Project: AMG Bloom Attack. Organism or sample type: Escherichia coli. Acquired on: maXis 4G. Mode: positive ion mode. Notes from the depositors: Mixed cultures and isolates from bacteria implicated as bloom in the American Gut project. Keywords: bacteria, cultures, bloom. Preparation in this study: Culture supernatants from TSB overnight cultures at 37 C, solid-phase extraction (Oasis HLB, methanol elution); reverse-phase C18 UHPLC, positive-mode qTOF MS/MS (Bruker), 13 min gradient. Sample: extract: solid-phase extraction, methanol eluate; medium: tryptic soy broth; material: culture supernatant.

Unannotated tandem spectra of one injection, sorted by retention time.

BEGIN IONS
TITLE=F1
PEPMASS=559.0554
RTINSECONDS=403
559.0566 100
447.0655 6
372.0480 8
371.0547 5
357.0259 9
301.0176 6
227.0177 8
226.0282 5
223.0355 7
207.0083 5
END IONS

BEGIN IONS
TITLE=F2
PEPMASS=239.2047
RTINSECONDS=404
225.1284 34
221.1023 46
195.0853 40
164.1220 42
151.1276 38
113.0315 48
109.0835 40
95.0677 30
84.0667 70
81.0586 100
END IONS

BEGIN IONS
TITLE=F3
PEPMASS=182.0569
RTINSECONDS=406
182.0578 100
165.0505 15
164.0496 21
163.0383 11
155.0937 9
149.0289 10
141.0919 13
138.0524 18
110.0574 11
86.0793 13
END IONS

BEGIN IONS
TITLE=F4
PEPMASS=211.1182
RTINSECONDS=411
211.1193 100
167.0613 2
165.1187 2
155.1272 3
154.0508 5
140.1227 3
138.1121 4
137.0651 2
98.0487 5
86.0844 11
END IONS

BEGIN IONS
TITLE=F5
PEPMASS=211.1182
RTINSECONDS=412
211.1179 100
183.1243 10
166.0997 4
154.0509 3
153.0481 3
128.0674 3
114.0812 3
98.0462 4
97.0893 3
86.0841 18
END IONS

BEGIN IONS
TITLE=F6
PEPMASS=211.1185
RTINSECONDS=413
211.1178 100
189.9810 3
183.1268 7
154.0564 3
153.0476 3
138.1137 6
114.0816 6
98.0492 12
87.0924 3
86.0841 22
END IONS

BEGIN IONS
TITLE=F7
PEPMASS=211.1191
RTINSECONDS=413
211.1205 100
184.1279 3
183.1260 9
155.0589 3
154.0489 8
138.1105 3
98.0496 6
91.0456 4
86.0851 24
84.0713 3
END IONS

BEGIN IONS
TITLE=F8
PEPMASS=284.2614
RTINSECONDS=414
284.2606 100
261.8664 6
243.0997 5
242.2263 5
228.8741 7
163.1283 5
141.0493 5
130.0516 5
102.0425 5
83.0735 6
END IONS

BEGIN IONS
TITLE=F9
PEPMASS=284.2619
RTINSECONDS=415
284.2626 100
279.8513 8
265.2226 11
262.9943 12
261.8622 9
259.8715 11
256.1199 11
243.1049 14
153.1453 10
130.0458 12
END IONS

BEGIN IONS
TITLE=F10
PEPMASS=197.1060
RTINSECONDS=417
197.1060 100
186.9660 3
170.1077 3
169.1151 14
155.0646 4
141.9596 2
124.0993 5
105.0544 2
98.0541 4
98.0412 3
END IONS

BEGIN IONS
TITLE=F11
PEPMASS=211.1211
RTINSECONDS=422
211.1223 100
194.0337 3
183.1281 6
155.1356 2
154.0603 5
153.0478 3
138.1092 11
114.0819 3
98.0491 5
86.0857 7
END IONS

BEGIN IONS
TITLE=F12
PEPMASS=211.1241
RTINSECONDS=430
211.1243 100
184.1293 3
183.1267 8
155.1306 3
154.0595 9
125.0796 3
110.0610 3
99.0539 3
98.0500 7
86.0860 23
END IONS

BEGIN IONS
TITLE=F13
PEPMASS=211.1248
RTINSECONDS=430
211.1238 100
183.1330 8
154.0610 6
140.1298 2
138.1121 8
137.0569 2
114.0824 9
98.0496 11
87.0954 3
86.0866 28
END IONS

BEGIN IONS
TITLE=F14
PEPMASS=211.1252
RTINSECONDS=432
211.1242 100
185.1491 3
183.1260 5
154.0611 3
138.1135 2
114.0761 4
99.0559 2
98.0511 7
97.0573 3
86.0886 12
END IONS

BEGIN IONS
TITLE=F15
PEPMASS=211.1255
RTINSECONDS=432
211.1257 100
194.1023 3
183.1333 10
154.0605 4
138.1093 3
125.0607 4
115.0846 2
99.0512 4
98.0490 8
86.0871 15
END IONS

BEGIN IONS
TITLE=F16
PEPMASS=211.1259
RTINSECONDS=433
211.1266 100
194.0980 2
183.1358 5
156.9740 2
155.1430 8
153.0540 3
138.1194 5
99.9727 2
98.0510 6
86.0869 14
END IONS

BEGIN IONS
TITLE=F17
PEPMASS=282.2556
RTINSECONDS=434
282.2551 100
264.2471 11
263.2044 19
259.9565 10
237.1058 15
237.0059 11
211.8433 10
192.8585 23
123.1064 17
102.9640 20
END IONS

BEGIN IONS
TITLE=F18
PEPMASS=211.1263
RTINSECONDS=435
211.1270 100
193.0404 2
184.1404 2
183.1353 9
171.0995 2
167.1115 3
154.0612 3
114.0818 5
98.0510 10
86.0885 11
END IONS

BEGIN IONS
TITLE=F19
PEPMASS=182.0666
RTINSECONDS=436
182.0666 100
164.0575 20
156.1223 10
155.1054 10
153.1346 16
153.0858 11
141.0533 15
140.0589 13
110.0433 12
108.0708 12
END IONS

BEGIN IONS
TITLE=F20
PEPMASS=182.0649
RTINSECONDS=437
182.0651 100
165.0906 9
158.9566 8
157.9441 11
155.1149 9
155.0980 8
153.1294 12
140.0659 14
124.0852 10
99.0452 9
END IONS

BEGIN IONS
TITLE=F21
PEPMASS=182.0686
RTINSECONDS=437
182.0674 100
156.1077 7
154.1299 7
153.1281 12
140.0569 7
127.1129 10
125.0906 8
123.0678 5
120.9454 5
86.0938 8
END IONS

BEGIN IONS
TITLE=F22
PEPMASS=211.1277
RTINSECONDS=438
211.1275 100
189.0928 3
183.1360 5
156.0669 3
154.0682 2
138.1168 3
114.0802 4
98.0516 11
95.0732 3
86.0882 26
END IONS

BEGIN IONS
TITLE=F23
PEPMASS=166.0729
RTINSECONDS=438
166.0716 22
149.0481 3
131.0368 10
124.0778 9
123.0815 3
121.0746 10
120.0713 100
95.0439 3
91.0452 3
79.0493 3
END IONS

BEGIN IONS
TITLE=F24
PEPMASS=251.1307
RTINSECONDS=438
251.1317 100
223.1390 13
211.1199 7
208.1026 6
179.1193 7
178.1206 7
177.1252 8
110.0618 24
86.0891 13
83.0539 7
END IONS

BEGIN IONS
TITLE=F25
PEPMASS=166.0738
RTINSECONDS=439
166.0715 25
149.0956 8
131.0396 12
125.0798 5
125.0614 16
124.0914 4
123.0779 6
121.0713 4
120.0721 100
103.0454 20
END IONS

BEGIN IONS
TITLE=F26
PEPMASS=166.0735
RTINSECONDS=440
166.0746 9
139.1130 7
139.0818 8
125.0605 4
124.0768 4
121.0796 11
120.0711 100
118.0578 4
91.9326 5
84.9532 5
END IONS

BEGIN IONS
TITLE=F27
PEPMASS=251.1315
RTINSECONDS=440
251.1281 100
195.0958 12
178.1205 14
155.0730 6
137.0376 5
126.0365 5
122.0666 5
110.0627 33
86.0887 7
82.0360 7
END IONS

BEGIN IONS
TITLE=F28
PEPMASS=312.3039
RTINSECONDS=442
312.3049 24
279.9888 8
277.1855 7
271.2622 15
270.2601 100
258.8446 8
255.0381 8
237.0387 9
201.1170 11
116.0628 10
END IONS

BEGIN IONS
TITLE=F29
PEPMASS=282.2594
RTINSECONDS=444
282.2617 100
272.0455 14
243.8742 14
242.2583 18
241.2561 15
186.1342 11
126.0836 17
121.0873 20
109.0934 26
84.0791 18
END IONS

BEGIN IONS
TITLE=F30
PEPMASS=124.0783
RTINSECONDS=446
124.0773 100
116.9640 5
115.9534 6
102.9409 3
83.0542 3
END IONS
